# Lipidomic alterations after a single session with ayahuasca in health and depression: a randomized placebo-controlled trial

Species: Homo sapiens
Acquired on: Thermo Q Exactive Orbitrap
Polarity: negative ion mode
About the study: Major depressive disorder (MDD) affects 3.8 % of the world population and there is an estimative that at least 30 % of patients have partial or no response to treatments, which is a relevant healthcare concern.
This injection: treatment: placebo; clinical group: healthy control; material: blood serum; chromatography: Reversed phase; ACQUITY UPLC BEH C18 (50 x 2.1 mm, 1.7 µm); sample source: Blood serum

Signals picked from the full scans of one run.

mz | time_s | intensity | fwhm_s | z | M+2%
477.2699 | 719 | 3.0e5 | 39 | - | -
377.2181 | 719 | 3.0e5 | 36 | - | -
337.1422 | 719 | 2.8e5 | 7 | - | -
397.1619 | 719 | 2.4e5 | 20 | - | -
508.2393 | 719 | 1.9e5 | 7 | - | -
301.2020 | 720 | 4.4e5 | 95 | - | -
233.1030 | 720 | 2.8e5 | 30 | - | -
197.0819 | 720 | 2.6e5 | 3 | - | -
297.1705 | 720 | 2.5e5 | 6 | - | -
408.1895 | 721 | 3.4e5 | 89 | - | -
357.2282 | 721 | 3.2e5 | 66 | - | -
475.2907 | 721 | 2.7e5 | 45 | - | -
203.9825 | 721 | 2.4e5 | 11 | - | -
591.5715 | 721 | 2.3e5 | 14 | - | -
366.9932 | 721 | 1.7e5 | 5 | - | -
429.2493 | 721 | 4.1e5 | 81 | - | -
397.2236 | 721 | 3.0e5 | 12 | - | -
471.2595 | 721 | 2.9e5 | 18 | - | -
325.1419 | 721 | 2.8e5 | 18 | - | -
352.2128 | 721 | 2.7e5 | 24 | - | -
415.2702 | 721 | 2.4e5 | 26 | - | -
247.1186 | 721 | 1.9e5 | 7 | - | -
127.0764 | 722 | 3.6e5 | 96 | - | -
391.1975 | 722 | 3.5e5 | 40 | - | -
517.3012 | 722 | 3.2e5 | 38 | - | -
353.3060 | 722 | 3.0e5 | 56 | - | -
267.1237 | 722 | 2.7e5 | 14 | - | -
435.2236 | 722 | 2.5e5 | 8 | - | -
353.2159 | 722 | 2.4e5 | 12 | - | -
537.4881 | 722 | 2.2e5 | 5 | - | -
411.3115 | 722 | 2.1e5 | 9 | - | -
303.1814 | 723 | 4.2e5 | 86 | - | -
127.0400 | 723 | 3.0e5 | 60 | - | -
168.0302 | 723 | 2.4e5 | 9 | - | -
369.1915 | 723 | 2.3e5 | 12 | - | -
122.0329 | 723 | 2.1e5 | 6 | - | -
269.1394 | 724 | 3.4e5 | 88 | - | -
357.1557 | 724 | 3.2e5 | 68 | - | -
359.2439 | 724 | 3.1e5 | 48 | - | -
431.1916 | 724 | 3.1e5 | 15 | - | -
409.3321 | 724 | 2.9e5 | 51 | - | -
340.2937 | 724 | 2.9e5 | 26 | - | -
391.2338 | 724 | 2.8e5 | 18 | - | -
295.0953 | 724 | 2.8e5 | 11 | - | -
149.0607 | 724 | 2.7e5 | 26 | - | -
341.1600 | 724 | 2.5e5 | 7 | - | -
517.2649 | 724 | 2.4e5 | 8 | - | -
355.1757 | 724 | 2.3e5 | 6 | - | -
335.1265 | 724 | 2.1e5 | 7 | - | -
279.1004 | 724 | 2.0e5 | 16 | - | -
429.2128 | 724 | 4.4e5 | 111 | - | -
461.2756 | 724 | 3.4e5 | 65 | - | -
467.2051 | 724 | 3.1e5 | 30 | - | -
171.0662 | 724 | 3.1e5 | 106 | - | -
438.1977 | 724 | 2.5e5 | 10 | - | -
350.9475 | 724 | 2.4e5 | 7 | - | -
214.1894 | 724 | 2.3e5 | 6 | - | -
158.1267 | 725 | 4.3e5 | 86 | - | -
503.2861 | 725 | 3.8e5 | 106 | - | -
403.2699 | 725 | 3.6e5 | 105 | - | -
257.1760 | 725 | 3.3e5 | 118 | - | -
165.0668 | 725 | 2.5e5 | 45 | - | -
461.3118 | 725 | 2.0e5 | 6 | - | -
327.1449 | 726 | 3.8e5 | 121 | - | -
443.2284 | 726 | 3.4e5 | 39 | - | -
413.2904 | 726 | 2.2e5 | 9 | - | -
397.3320 | 727 | 4.1e5 | 66 | - | -
287.1501 | 727 | 4.0e5 | 52 | - | -
487.2907 | 727 | 3.0e5 | 69 | - | -
264.1604 | 727 | 2.5e5 | 8 | - | -
295.1535 | 727 | 2.2e5 | 12 | - | -
385.1873 | 727 | 3.7e5 | 113 | - | -
261.1344 | 727 | 3.4e5 | 105 | - | -
313.2747 | 727 | 3.0e5 | 40 | - | -
302.9989 | 727 | 2.9e5 | 13 | - | -
231.1237 | 727 | 2.8e5 | 58 | - | -
297.2072 | 727 | 2.7e5 | 30 | - | -
287.0446 | 727 | 2.6e5 | 4 | - | -
495.2244 | 727 | 2.4e5 | 6 | - | -
399.2749 | 727 | 1.9e5 | 4 | - | -
313.1295 | 728 | 3.7e5 | 75 | - | -
419.2649 | 728 | 3.6e5 | 83 | - | -
325.2008 | 728 | 3.2e5 | 90 | - | -
349.1421 | 728 | 2.6e5 | 9 | - | -
329.1969 | 728 | 2.4e5 | 12 | - | -
443.3012 | 728 | 2.2e5 | 10 | - | -
466.4347 | 728 | 2.1e5 | 9 | - | -
267.2330 | 728 | 1.9e5 | 6 | - | -
305.1606 | 729 | 4.6e5 | 81 | - | -
684.5975 | 729 | 4.5e5 | 27 | - | -
411.3480 | 729 | 4.6e5 | 102 | - | -
661.5481 | 729 | 3.9e5 | 76 | - | -
270.2521 | 729 | 3.9e5 | 78 | - | -
473.2387 | 729 | 3.6e5 | 64 | - | -
379.1975 | 729 | 3.4e5 | 93 | - | -
479.3224 | 729 | 3.2e5 | 6 | - | -
501.3071 | 729 | 3.1e5 | 7 | - | -
423.4205 | 729 | 2.9e5 | 14 | - | -
208.0155 | 729 | 2.7e5 | 12 | - | -
110.9758 | 729 | 2.7e5 | 56 | - | -
536.2713 | 729 | 2.6e5 | 18 | - | -
467.3738 | 729 | 2.5e5 | 16 | - | -
668.6022 | 729 | 2.2e5 | 7 | - | -
485.2757 | 730 | 2.1e5 | 6 | - | -
519.3521 | 730 | 2.0e5 | 6 | - | -
214.1894 | 730 | 1.9e5 | 7 | - | -
294.1792 | 731 | 4.6e5 | 79 | - | -
229.1807 | 731 | 4.5e5 | 65 | - | -
405.2128 | 731 | 3.8e5 | 77 | - | -
271.1553 | 731 | 3.4e5 | 74 | - | -
305.1758 | 731 | 3.2e5 | 77 | - | -
283.2281 | 731 | 3.2e5 | 69 | - | -
525.2471 | 731 | 2.7e5 | 7 | - | -
413.2544 | 731 | 2.5e5 | 6 | - | -
377.1818 | 731 | 2.2e5 | 7 | - | -
392.1562 | 731 | 1.8e5 | 6 | - | -
345.2281 | 732 | 4.3e5 | 90 | - | -
241.0713 | 732 | 3.7e5 | 6 | - | -
187.1339 | 732 | 3.5e5 | 103 | - | -
450.1981 | 732 | 3.4e5 | 61 | - | -
447.2236 | 732 | 3.3e5 | 78 | - | -
347.2075 | 732 | 3.3e5 | 66 | - | -
234.9757 | 732 | 3.1e5 | 24 | - | -
358.9617 | 732 | 2.7e5 | 10 | - | -
125.0431 | 732 | 2.7e5 | 11 | - | -
203.0926 | 732 | 2.6e5 | 9 | - | -
216.9942 | 732 | 2.6e5 | 16 | - | -
341.1602 | 732 | 2.5e5 | 9 | - | -
395.1838 | 732 | 2.4e5 | 10 | - | -
317.0370 | 732 | 2.1e5 | 9 | - | -
559.3115 | 732 | 2.0e5 | 4 | - | -
345.1918 | 732 | 4.1e5 | 83 | - | -
257.2395 | 732 | 3.1e5 | 33 | - | -
471.2602 | 732 | 3.0e5 | 8 | - | -
477.2700 | 732 | 2.9e5 | 17 | - | -
311.1499 | 732 | 2.7e5 | 36 | - | -
297.1705 | 732 | 2.5e5 | 17 | - | -
363.1215 | 732 | 2.5e5 | 4 | - | -
489.2331 | 732 | 2.2e5 | 4 | - | -
309.1736 | 733 | 4.1e5 | 80 | - | -
159.1025 | 733 | 2.8e5 | 36 | - | -
320.1097 | 733 | 2.3e5 | 7 | - | -
515.3223 | 733 | 2.2e5 | 14 | - | -
112.0768 | 733 | 2.1e5 | 12 | - | -
315.1810 | 734 | 4.5e5 | 72 | - | -
423.1791 | 734 | 4.2e5 | 77 | - | -
375.2388 | 734 | 3.8e5 | 74 | - | -
285.1709 | 734 | 3.5e5 | 116 | - | -
383.1435 | 734 | 3.3e5 | 24 | - | -
383.3166 | 734 | 3.1e5 | 34 | - | -
287.9942 | 734 | 2.5e5 | 12 | - | -
282.2520 | 734 | 2.4e5 | 27 | - | -
229.1443 | 735 | 4.8e5 | 62 | - | -
453.3949 | 735 | 3.6e5 | 83 | - | -
537.4881 | 735 | 2.2e5 | 8 | - | -
397.1997 | 735 | 2.2e5 | 7 | - | -
150.0017 | 735 | 2.7e5 | 25 | - | -
221.1546 | 735 | 2.4e5 | 9 | - | -
371.2437 | 735 | 2.3e5 | 9 | - | -
131.0713 | 735 | 1.9e5 | 17 | - | -
125.0608 | 735 | 1.6e5 | 5 | - | -
333.1919 | 736 | 4.0e5 | 63 | - | -
184.0979 | 736 | 3.9e5 | 86 | - | -
436.1822 | 736 | 2.6e5 | 20 | - | -
508.2393 | 736 | 2.2e5 | 6 | - | -
353.0135 | 736 | 2.2e5 | 8 | - | -
311.2228 | 737 | 3.3e5 | 78 | - | -
255.1603 | 737 | 3.0e5 | 97 | - | -
203.9826 | 737 | 2.0e5 | 6 | - | -
327.2176 | 737 | 3.2e5 | 92 | - | -
452.2138 | 737 | 2.3e5 | 9 | - | -
287.2228 | 737 | 2.3e5 | 7 | - | -
361.0420 | 737 | 2.2e5 | 6 | - | -
439.3785 | 737 | 2.1e5 | 6 | - | -
187.0975 | 738 | 4.8e5 | 96 | - | -
325.2384 | 738 | 4.4e5 | 78 | - | -
212.1292 | 738 | 4.0e5 | 94 | - | -
267.1236 | 738 | 2.9e5 | 13 | - | -
279.1635 | 738 | 2.4e5 | 7 | - | -
283.1552 | 739 | 3.9e5 | 105 | - | -
141.0532 | 739 | 2.3e5 | 4 | - | -
117.0558 | 739 | 2.3e5 | 9 | - | -
129.0305 | 739 | 1.9e5 | 8 | - | -
141.0224 | 740 | 2.5e5 | 7 | - | -
302.9989 | 740 | 2.3e5 | 14 | - | -
427.2339 | 740 | 2.0e5 | 7 | - | -
194.9886 | 740 | 1.9e5 | 8 | - | -
267.2331 | 740 | 1.8e5 | 4 | - | -
367.1526 | 740 | 4.3e5 | 103 | - | -
327.1906 | 740 | 3.9e5 | 42 | - | -
178.1237 | 740 | 3.6e5 | 95 | - | -
198.1135 | 740 | 3.4e5 | 81 | - | -
135.0452 | 740 | 2.8e5 | 52 | - | -
241.0716 | 740 | 2.6e5 | 6 | - | -
277.1293 | 740 | 2.4e5 | 12 | - | -
167.0712 | 740 | 2.3e5 | 8 | - | -
264.1605 | 740 | 2.0e5 | 7 | - | -
166.0873 | 741 | 3.7e5 | 14 | - | -
151.0400 | 741 | 3.6e5 | 83 | - | -
201.1496 | 741 | 2.3e5 | 4 | - | -
369.1917 | 741 | 2.1e5 | 6 | - | -
489.1909 | 741 | 2.1e5 | 11 | - | -
389.2543 | 741 | 2.0e5 | 6 | - | -
371.1712 | 742 | 4.5e5 | 78 | - | -
173.0818 | 742 | 3.3e5 | 124 | - | -
409.4048 | 742 | 3.2e5 | 64 | - | -
351.1577 | 742 | 2.3e5 | 7 | - | -
425.1947 | 742 | 2.0e5 | 9 | - | -
501.2705 | 742 | 1.9e5 | 5 | - | -
271.1916 | 742 | 3.8e5 | 103 | - | -
399.2026 | 742 | 3.5e5 | 82 | - | -
355.2853 | 742 | 3.2e5 | 66 | - | -
385.2232 | 742 | 3.1e5 | 78 | - | -
382.3407 | 742 | 2.6e5 | 5 | - | -
387.2754 | 742 | 2.2e5 | 8 | - | -
670.5733 | 743 | 5.0e5 | 4 | - | -
301.1293 | 743 | 4.4e5 | 118 | - | -
337.2054 | 743 | 3.0e5 | 7 | - | -
379.2507 | 743 | 2.8e5 | 14 | - | -
501.3068 | 743 | 2.8e5 | 8 | - | -
391.2336 | 743 | 2.6e5 | 4 | - | -
427.3062 | 743 | 2.6e5 | 20 | - | -
353.2159 | 743 | 2.5e5 | 20 | - | -
424.3876 | 743 | 2.4e5 | 5 | - | -
496.2399 | 743 | 2.3e5 | 6 | - | -
195.1027 | 743 | 2.3e5 | 12 | - | -
766.5382 | 743 | 2.2e5 | 9 | - | -
467.3736 | 743 | 2.1e5 | 6 | - | -
492.2448 | 743 | 2.1e5 | 3 | - | -
494.2242 | 744 | 3.4e5 | 80 | - | -
365.2359 | 744 | 2.2e5 | 17 | - | -
355.2125 | 744 | 2.2e5 | 28 | - | -
355.3217 | 744 | 2.1e5 | 7 | - | -
281.1745 | 745 | 2.6e5 | 47 | - | -
287.0447 | 745 | 1.8e5 | 9 | - | -
214.1531 | 745 | 3.1e5 | 59 | - | -
253.1072 | 745 | 3.0e5 | 31 | - | -
315.2538 | 745 | 2.3e5 | 30 | - | -
353.1995 | 745 | 2.3e5 | 16 | - | -
339.1216 | 745 | 1.8e5 | 4 | - | -
447.0345 | 746 | 2.4e5 | 6 | - | -
459.2601 | 747 | 4.9e5 | 71 | - | -
267.1237 | 747 | 2.5e5 | 27 | - | -
126.9050 | 747 | 2.3e5 | 15 | - | -
355.1528 | 747 | 2.2e5 | 22 | - | -
341.2064 | 747 | 2.0e5 | 7 | - | -
509.2523 | 747 | 1.9e5 | 4 | - | -
377.1819 | 747 | 1.8e5 | 12 | - | -
411.1789 | 748 | 4.0e5 | 96 | - | -
213.0155 | 748 | 3.6e5 | 102 | - | -
319.1762 | 748 | 3.5e5 | 84 | - | -
341.1603 | 748 | 2.9e5 | 32 | - | -
397.1997 | 748 | 2.6e5 | 12 | - | -
211.0975 | 748 | 2.3e5 | 10 | - | -
397.2237 | 748 | 2.3e5 | 10 | - | -
227.1290 | 748 | 4.9e5 | 92 | - | -
168.9141 | 748 | 2.8e5 | 6 | - | -
145.0869 | 748 | 2.7e5 | 27 | - | -
144.1110 | 748 | 2.1e5 | 17 | - | -
358.9616 | 748 | 2.0e5 | 12 | - | -
523.2555 | 749 | 2.7e5 | 14 | - | -
243.1964 | 749 | 2.7e5 | 43 | - | -
131.0713 | 749 | 2.0e5 | 13 | - | -
382.3407 | 750 | 2.6e5 | 6 | - | -
389.2903 | 750 | 2.3e5 | 12 | - | -
340.2937 | 750 | 2.2e5 | 36 | - | -
525.2470 | 750 | 2.1e5 | 7 | - | -
156.9808 | 750 | 1.6e5 | 6 | - | -
395.1837 | 750 | 2.5e5 | 5 | - | -
222.9519 | 750 | 2.0e5 | 8 | - | -
343.2487 | 750 | 1.9e5 | 8 | - | -
443.3011 | 750 | 1.7e5 | 7 | - | -
420.1870 | 750 | 1.7e5 | 6 | - | -
670.5735 | 751 | 3.4e5 | 17 | - | -
515.3004 | 751 | 3.0e5 | 7 | - | -
487.2544 | 751 | 2.7e5 | 34 | - | -
208.0155 | 751 | 2.7e5 | 16 | - | -
203.0926 | 751 | 2.6e5 | 53 | - | -
253.1073 | 751 | 2.4e5 | 24 | - | -
477.2700 | 751 | 2.4e5 | 12 | - | -
508.2392 | 751 | 2.2e5 | 9 | - | -
291.1451 | 751 | 2.0e5 | 6 | - | -
111.0452 | 751 | 2.0e5 | 9 | - | -
478.2292 | 752 | 2.9e5 | 28 | - | -
469.1576 | 752 | 2.8e5 | 26 | - | -
352.2129 | 752 | 2.6e5 | 16 | - | -
531.3168 | 752 | 2.5e5 | 17 | - | -
325.1058 | 752 | 2.1e5 | 30 | - | -
247.1186 | 752 | 2.1e5 | 26 | - | -
203.9827 | 753 | 2.5e5 | 25 | - | -
280.0399 | 753 | 2.3e5 | 7 | - | -
439.3792 | 753 | 2.0e5 | 9 | - | -
341.2696 | 753 | 4.2e5 | 78 | - | -
266.1515 | 753 | 4.0e5 | 89 | - | -
329.1969 | 753 | 2.5e5 | 6 | - | -
552.2659 | 753 | 2.2e5 | 12 | - | -
112.0768 | 753 | 2.2e5 | 26 | - | -
483.1731 | 753 | 2.1e5 | 11 | - | -
204.0264 | 753 | 2.1e5 | 12 | - | -
443.0451 | 753 | 2.0e5 | 19 | - | -
353.2698 | 753 | 1.8e5 | 5 | - | -
239.1288 | 754 | 4.0e5 | 43 | - | -
401.2544 | 754 | 2.5e5 | 24 | - | -
214.1893 | 754 | 2.3e5 | 8 | - | -
281.1395 | 754 | 1.9e5 | 7 | - | -
195.1027 | 754 | 1.8e5 | 26 | - | -
509.3524 | 755 | 3.0e5 | 17 | - | -
258.9841 | 755 | 2.7e5 | 10 | - | -
214.1531 | 755 | 2.6e5 | 15 | - | -
320.1098 | 755 | 2.3e5 | 20 | - | -
281.1743 | 755 | 2.2e5 | 7 | - | -
425.2759 | 755 | 2.2e5 | 10 | - | -
275.1138 | 755 | 2.2e5 | 12 | - | -
434.2031 | 755 | 2.0e5 | 8 | - | -
197.9632 | 755 | 3.9e5 | 20 | - | -
467.2053 | 755 | 3.1e5 | 59 | - | -
381.1321 | 755 | 3.0e5 | 14 | - | -
492.2451 | 755 | 2.9e5 | 18 | - | -
369.1684 | 755 | 2.7e5 | 10 | - | -
379.2509 | 755 | 2.6e5 | 10 | - | -
452.2140 | 755 | 2.4e5 | 9 | - | -
371.2804 | 755 | 2.4e5 | 19 | - | -
427.2338 | 755 | 2.2e5 | 13 | - | -
197.1182 | 755 | 1.9e5 | 14 | - | -
325.1650 | 755 | 1.8e5 | 6 | - | -
253.0846 | 755 | 1.8e5 | 7 | - | -
519.1489 | 756 | 2.9e5 | 88 | - | -
343.0369 | 756 | 2.8e5 | 39 | - | -
371.2438 | 756 | 2.0e5 | 4 | - | -
487.2905 | 756 | 1.8e5 | 3 | - | -
355.1761 | 757 | 2.3e5 | 10 | - | -
231.0873 | 758 | 2.6e5 | 14 | - | -
125.0431 | 758 | 2.4e5 | 17 | - | -
214.1085 | 758 | 2.4e5 | 24 | - | -
302.9990 | 758 | 2.1e5 | 10 | - | -
280.9788 | 758 | 2.1e5 | 9 | - | -
323.1266 | 759 | 2.6e5 | 17 | - | -
277.1292 | 759 | 2.5e5 | 9 | - | -
317.1242 | 759 | 2.0e5 | 17 | - | -
509.2521 | 760 | 2.6e5 | 37 | - | -
341.3061 | 760 | 1.8e5 | 4 | - | -
475.1744 | 760 | 2.6e5 | 28 | - | -
508.2397 | 760 | 2.1e5 | 4 | - | -
118.9182 | 760 | 1.7e5 | 4 | - | -
150.0018 | 760 | 1.6e5 | 6 | - | -
206.9944 | 761 | 3.8e5 | 104 | - | -
319.1398 | 761 | 3.1e5 | 27 | - | -
395.1659 | 761 | 2.0e5 | 10 | - | -
279.1004 | 762 | 2.9e5 | 47 | - | -
197.0819 | 762 | 2.5e5 | 18 | - | -
297.1704 | 762 | 2.3e5 | 11 | - | -
425.2758 | 762 | 1.9e5 | 20 | - | -
168.0302 | 762 | 1.6e5 | 6 | - | -
436.1823 | 763 | 2.7e5 | 30 | - | -
452.2138 | 763 | 2.5e5 | 12 | - | -
283.2281 | 763 | 2.5e5 | 12 | - | -
517.3010 | 763 | 2.4e5 | 17 | - | -
347.2077 | 763 | 1.8e5 | 12 | - | -
335.1266 | 763 | 3.4e5 | 66 | - | -
133.9917 | 763 | 3.3e5 | 95 | - | -
457.2807 | 763 | 2.7e5 | 17 | - | -
137.0607 | 763 | 2.6e5 | 27 | - | -
391.1972 | 763 | 2.4e5 | 3 | - | -
465.9864 | 763 | 2.4e5 | 7 | - | -
432.9509 | 763 | 2.1e5 | 12 | - | -
153.0227 | 763 | 1.9e5 | 12 | - | -
302.9989 | 763 | 1.8e5 | 8 | - | -
480.2445 | 763 | 1.8e5 | 6 | - | -
215.0098 | 763 | 1.8e5 | 5 | - | -
357.1558 | 764 | 3.0e5 | 11 | - | -
149.0607 | 764 | 2.8e5 | 13 | - | -
383.3166 | 764 | 2.2e5 | 10 | - | -
208.0154 | 764 | 2.2e5 | 11 | - | -
409.3321 | 764 | 2.0e5 | 11 | - | -
435.2151 | 764 | 2.0e5 | 6 | - | -
186.0311 | 764 | 1.8e5 | 9 | - | -
351.1215 | 765 | 3.6e5 | 89 | - | -
392.1562 | 765 | 2.6e5 | 45 | - | -
313.2747 | 765 | 2.1e5 | 17 | - | -
287.0446 | 765 | 2.1e5 | 9 | - | -
309.1531 | 765 | 2.1e5 | 8 | - | -
341.1370 | 766 | 3.6e5 | 97 | - | -
471.2594 | 766 | 2.4e5 | 30 | - | -
126.9050 | 766 | 2.4e5 | 8 | - | -
425.3271 | 766 | 2.4e5 | 6 | - | -
385.2231 | 766 | 2.3e5 | 12 | - | -
245.1758 | 766 | 2.3e5 | 11 | - | -
420.1875 | 766 | 1.8e5 | 7 | - | -
325.1653 | 766 | 1.7e5 | 5 | - | -
256.2001 | 766 | 2.4e5 | 7 | - | -
287.9943 | 766 | 2.4e5 | 36 | - | -
381.2045 | 766 | 2.0e5 | 8 | - | -
125.0607 | 766 | 2.0e5 | 10 | - | -
467.3737 | 766 | 1.8e5 | 12 | - | -
145.0870 | 766 | 1.6e5 | 5 | - | -
211.0976 | 767 | 2.5e5 | 20 | - | -
297.1346 | 767 | 2.4e5 | 18 | - | -
399.2026 | 767 | 2.2e5 | 9 | - | -
135.0452 | 767 | 2.2e5 | 15 | - | -
561.3261 | 767 | 2.1e5 | 14 | - | -
